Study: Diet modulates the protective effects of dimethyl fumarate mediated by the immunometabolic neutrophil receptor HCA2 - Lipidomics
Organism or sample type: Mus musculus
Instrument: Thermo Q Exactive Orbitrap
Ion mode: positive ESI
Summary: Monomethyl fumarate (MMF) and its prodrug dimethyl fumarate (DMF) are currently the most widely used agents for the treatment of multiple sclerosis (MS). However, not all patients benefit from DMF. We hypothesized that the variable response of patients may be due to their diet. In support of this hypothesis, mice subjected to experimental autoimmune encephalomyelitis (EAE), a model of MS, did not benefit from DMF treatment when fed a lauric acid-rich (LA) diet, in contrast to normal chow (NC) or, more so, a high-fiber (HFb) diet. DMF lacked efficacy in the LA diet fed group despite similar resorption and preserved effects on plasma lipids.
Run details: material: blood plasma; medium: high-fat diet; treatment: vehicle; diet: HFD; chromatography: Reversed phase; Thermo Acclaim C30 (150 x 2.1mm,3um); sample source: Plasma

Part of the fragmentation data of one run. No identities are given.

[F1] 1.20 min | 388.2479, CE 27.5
mz	intensity
89.0600	1000
133.0864	558
91.9502	186
268.1636	181
177.1133	146

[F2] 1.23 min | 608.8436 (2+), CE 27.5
mz	intensity
89.0600	1000
133.0863	729
87.0443	180
177.1126	148
437.2374	72
1023.5683	65
91.9530	63
481.2619	61
979.5338	54
1067.5765	53

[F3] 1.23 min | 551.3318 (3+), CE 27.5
mz	intensity
133.0863	1000
807.9265	318
807.4299	299
177.1125	298
137.0596	188
696.4186	107
355.6549	95
339.7310	89
155.0700	85
272.5462	82

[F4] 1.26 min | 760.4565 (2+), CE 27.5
mz	intensity
1481.8020	1000
1480.8005	899
133.0842	396
1479.7996	193
1482.8016	177
177.1126	122
164.6444	69
164.5330	60
131.0683	30
283.1730	28

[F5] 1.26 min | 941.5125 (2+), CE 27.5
mz	intensity
941.5251	1000
1860.0625	18

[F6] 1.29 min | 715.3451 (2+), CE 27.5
mz	intensity
1391.7455	1000
715.3520	220
1392.7417	202
154.6374	72
154.7487	14
677.3679	14
677.8655	12

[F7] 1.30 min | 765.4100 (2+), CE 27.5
mz	intensity
765.4194	1000
1507.8492	30

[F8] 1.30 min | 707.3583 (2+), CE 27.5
mz	intensity
1375.7709	1000
707.3673	324
1376.7642	114
152.8633	68
677.3688	11

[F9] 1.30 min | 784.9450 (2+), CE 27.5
mz	intensity
133.0863	1000
481.2639	729
1331.7369	687
1287.7163	686
1375.7728	611
525.2892	610
1243.6914	524
569.3154	520
1419.8018	512
437.2379	458

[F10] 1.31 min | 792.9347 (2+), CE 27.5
mz	intensity
1547.8433	1000
133.0863	589
1170.6555	452
1170.1486	399
1348.7181	355
1347.7081	330
497.2369	311
541.2654	310
1171.1654	297
1304.6978	295

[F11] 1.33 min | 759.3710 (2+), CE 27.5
mz	intensity
1479.7965	1000
759.3790	333
1480.7982	129
164.4215	72
721.3925	16

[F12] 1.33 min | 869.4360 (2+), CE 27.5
mz	intensity
1699.9288	1000
869.4457	516
1700.9154	140
188.8801	55
1698.9438	19
831.9600	16
831.4615	14
832.4579	13
133.0833	11

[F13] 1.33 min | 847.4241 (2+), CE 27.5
mz	intensity
1655.9025	1000
847.4337	607
1656.8859	153
183.9885	56
809.9431	19
810.4501	17
1654.9423	13
809.4473	12
817.9319	11

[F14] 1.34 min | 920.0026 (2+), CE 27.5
mz	intensity
920.0128	1000
1817.0358	18
1816.0310	16

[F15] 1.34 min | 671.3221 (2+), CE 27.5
mz	intensity
1303.6917	1000
671.3246	250
1304.6956	120
144.8537	67
986.5527	34
987.0516	21
133.0842	20
987.5620	17
634.3406	15
633.8441	14

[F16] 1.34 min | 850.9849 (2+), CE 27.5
mz	intensity
1257.1963	1000
1256.7050	672
133.0864	466
1463.8258	312
569.3151	300
1507.8418	294
481.2628	275
1419.8003	266
525.2901	233
437.2350	225

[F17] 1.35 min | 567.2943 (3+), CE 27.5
mz	intensity
567.3005	1000
831.4586	277
831.9603	216
1111.6115	80
133.0864	27
1112.6215	13
547.2945	10
547.6298	9
177.1122	6
1095.6093	6

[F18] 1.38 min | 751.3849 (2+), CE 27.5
mz	intensity
1463.8229	1000
751.3931	484
1464.8218	207
162.6469	73
721.8972	28
133.0845	21
721.3936	19
162.7585	16
722.3985	10

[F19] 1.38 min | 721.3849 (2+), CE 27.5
mz	intensity
721.3929	1000
1419.7996	38
133.0863	8

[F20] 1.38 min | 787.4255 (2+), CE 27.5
mz	intensity
787.4325	1000
1551.8741	28

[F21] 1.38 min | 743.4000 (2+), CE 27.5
mz	intensity
743.4059	1000
1463.8212	32
133.0861	8
1464.8094	6

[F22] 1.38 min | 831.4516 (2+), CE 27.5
mz	intensity
831.4584	1000
1639.9238	22

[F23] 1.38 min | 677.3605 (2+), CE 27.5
mz	intensity
677.3668	1000
1331.7393	35
133.0863	28
1332.7416	7

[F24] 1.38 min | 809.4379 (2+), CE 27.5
mz	intensity
809.4458	1000
1595.9052	26

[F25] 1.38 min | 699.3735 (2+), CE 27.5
mz	intensity
699.3796	1000
1375.7721	39
133.0861	16
1376.7692	6

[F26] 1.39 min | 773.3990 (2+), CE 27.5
mz	intensity
1507.8481	1000
773.4064	534
1508.8507	268
167.5391	49
743.9084	21
133.0847	17
743.4057	17
744.4106	15
167.6504	12

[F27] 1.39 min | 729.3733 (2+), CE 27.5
mz	intensity
1419.7964	1000
729.3805	389
1420.7920	194
157.7553	68
133.0864	46
699.3807	17
157.8672	13
700.3849	10

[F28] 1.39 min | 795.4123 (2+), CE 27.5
mz	intensity
1551.8750	1000
795.4194	551
1552.8726	178
172.4307	49
765.9187	20
765.4190	15
766.4198	13
133.0845	11

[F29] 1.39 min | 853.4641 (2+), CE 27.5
mz	intensity
853.4717	1000
1683.9592	21

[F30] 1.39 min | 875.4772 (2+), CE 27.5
mz	intensity
875.4855	1000
1727.9922	22
